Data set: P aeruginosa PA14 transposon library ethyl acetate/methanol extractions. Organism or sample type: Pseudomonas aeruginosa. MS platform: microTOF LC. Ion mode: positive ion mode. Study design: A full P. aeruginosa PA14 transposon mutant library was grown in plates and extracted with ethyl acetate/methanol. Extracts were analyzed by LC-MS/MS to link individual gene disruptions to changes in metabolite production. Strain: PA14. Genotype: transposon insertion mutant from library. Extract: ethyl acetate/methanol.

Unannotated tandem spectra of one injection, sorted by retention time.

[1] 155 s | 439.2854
strong (>30%): 183.150 211.144 229.154
medium (5-30%): 326.209 184.152 212.149 70.063 116.068 230.156 324.224 86.095 98.059

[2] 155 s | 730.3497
strong (>30%): 244.166 730.359
medium (5-30%): 217.133 340.132 226.154 488.285 147.112 245.161 129.100 167.078 459.204
weak (<5%): 489.290 257.097 391.234 243.076 130.086

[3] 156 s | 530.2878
strong (>30%): 229.155 217.134 286.174 383.228
medium (5-30%): 155.078 245.127 230.155 127.085 302.147 70.063 337.229 530.292 120.081 284.146 287.178 218.136
weak (<5%): 274.147 384.229

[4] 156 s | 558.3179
strong (>30%): 360.191 263.139
medium (5-30%): 361.198 264.141 166.091 195.113
weak (<5%): 199.141 362.201 197.129 120.081 357.213

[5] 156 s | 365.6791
strong (>30%): 244.164 167.080
medium (5-30%): 147.113 217.137 130.083 70.064 120.083 215.091 245.140 227.151 129.094 110.066 136.073 186.121 211.071 227.050 232.082 148.129

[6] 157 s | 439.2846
strong (>30%): 211.144 183.149 229.154
medium (5-30%): 70.062 86.094 326.207 116.071 324.227 126.054 184.151 212.144
weak (<5%): 327.206 213.157 185.167 87.095

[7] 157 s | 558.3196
strong (>30%): 360.192 263.140
medium (5-30%): 361.196 264.142 171.148
weak (<5%): 195.112 199.146

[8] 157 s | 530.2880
strong (>30%): 229.155
medium (5-30%): 155.083 217.132 286.177 383.228 245.132 230.159 337.211 127.086 120.082 302.147 156.085 530.291 165.065
weak (<5%): 393.212 246.132 218.135 399.210

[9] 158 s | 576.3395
strong (>30%): 251.153 223.154 211.143 183.150 110.067
medium (5-30%): 326.208 178.134 224.157 116.072 212.146 70.064 229.153 138.066 289.136 327.204 213.119 352.180 276.117

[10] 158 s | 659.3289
strong (>30%): 344.181 227.103
medium (5-30%): 169.096 199.107 316.165 229.119 345.186 245.123 491.253 298.158 141.102 247.130 326.169 217.136 120.079 228.106 413.215 659.334

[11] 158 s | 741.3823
strong (>30%): 230.114 741.393 512.287 337.222 365.216 484.291 183.148 155.080
medium (5-30%): 217.131 302.149 252.134 513.292 485.293 245.131 594.327 240.169 120.079 284.135

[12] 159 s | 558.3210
strong (>30%): 360.193 263.140
medium (5-30%): 361.193 264.141 171.150
weak (<5%): 70.064 199.145 195.112

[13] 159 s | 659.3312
strong (>30%): 344.182 227.103
medium (5-30%): 169.097 345.184 229.120 141.104 199.108 120.081 217.133 316.167 491.250 659.337 247.130 245.125 326.173
weak (<5%): 298.154 413.221 346.185

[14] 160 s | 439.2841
strong (>30%): 183.150 211.143 229.154 326.208
medium (5-30%): 184.153 116.072 324.234 212.149 327.214 70.061 86.094 230.165 252.061 256.166 309.126
weak (<5%): 185.157 159.076 306.816

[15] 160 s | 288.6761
strong (>30%): 110.070 178.132 223.155 116.072
medium (5-30%): 251.150 86.092 93.044 176.094 221.153 224.159 202.105 207.108 220.150 150.083 179.135 206.128 219.111 83.063

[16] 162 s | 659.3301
strong (>30%): 344.183 169.097 227.099
medium (5-30%): 229.123 199.108 316.168 141.103 345.186 245.124 542.260 659.335 217.139 299.161 360.184 247.132 399.187 577.865 317.027

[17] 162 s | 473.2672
strong (>30%): 229.155 217.133
medium (5-30%): 245.132 230.158 218.134 183.150 376.220 426.134 70.064 215.140
weak (<5%): 198.144 428.664 336.130 143.068 221.115 172.074 207.016 242.152

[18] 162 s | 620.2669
strong (>30%): 217.132 245.128 360.191 261.090
medium (5-30%): 116.067 218.135 246.129 340.127 233.099 263.138 120.078 358.132 213.093 167.082 229.145 168.072 230.147 490.333

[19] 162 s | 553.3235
strong (>30%): 229.155 326.208 263.138 360.189
medium (5-30%): 213.124 328.212 327.217 439.198 200.143 217.122 177.060 183.142 402.663 337.222 232.085 240.133 264.144 178.130

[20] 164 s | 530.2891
strong (>30%): 229.154 155.081
medium (5-30%): 383.228 286.176 217.132 127.086 120.082 230.158 245.129 70.062 302.154 287.177 284.135
weak (<5%): 274.156 393.205 183.145 252.134

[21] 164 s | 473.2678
strong (>30%): 229.153 217.134
medium (5-30%): 230.156 245.129
weak (<5%): 183.145 218.139 120.079 376.226 294.975 231.164 184.143

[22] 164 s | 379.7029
strong (>30%): 217.132 245.128
medium (5-30%): 227.102 199.104 70.065 143.114 171.114 218.134 121.084 247.129 344.182 229.124 246.135 373.954 268.168 189.115 284.129 174.137

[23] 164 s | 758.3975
strong (>30%): 344.182
medium (5-30%): 227.102 217.132 345.185 588.307 245.125 199.106 589.313 229.118 268.169 247.125 415.232 491.247 471.220 387.246
weak (<5%): 326.170 218.133 660.370

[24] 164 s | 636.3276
strong (>30%): 233.131 261.125 376.189
medium (5-30%): 279.135 262.127 120.079 377.182 234.132 358.211 136.075
weak (<5%): 116.070 359.210 312.199 229.146 263.133 211.139

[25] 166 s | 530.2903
strong (>30%): 229.155 155.081
medium (5-30%): 127.086 230.158 217.134 284.137 120.079
weak (<5%): 302.148 286.174 183.148 274.154 383.226

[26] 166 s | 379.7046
strong (>30%): 217.131 245.127 227.100 199.106 120.078
medium (5-30%): 229.119 118.085 143.120 171.108 183.116 218.138 174.128 268.165 197.124 172.116 70.065 72.077 288.170

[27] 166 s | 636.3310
strong (>30%): 261.125 233.131 376.185
medium (5-30%): 279.132 120.081 136.074 262.124 234.134 358.214 377.195 70.063 116.069
weak (<5%): 379.198 121.088 211.140 374.194 408.191 489.260

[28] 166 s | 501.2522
strong (>30%): 230.113 213.087 337.225 183.151
medium (5-30%): 252.135 155.081 136.075 233.127 365.214 261.123 217.134 245.125 269.159 231.117 70.064 120.080 302.147 329.183

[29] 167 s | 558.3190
strong (>30%): 360.194 263.141
medium (5-30%): 264.143 361.199 70.059 198.135 157.073 450.701 196.109 126.048 203.137 166.098 438.685 209.158 400.669 244.127 469.735 195.117

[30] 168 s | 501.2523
strong (>30%): 230.111 213.088 183.148 337.221 155.080 229.096 252.136
medium (5-30%): 261.124 245.124 136.072 217.134 365.213 233.130 231.118 133.058 330.189 234.135 211.141
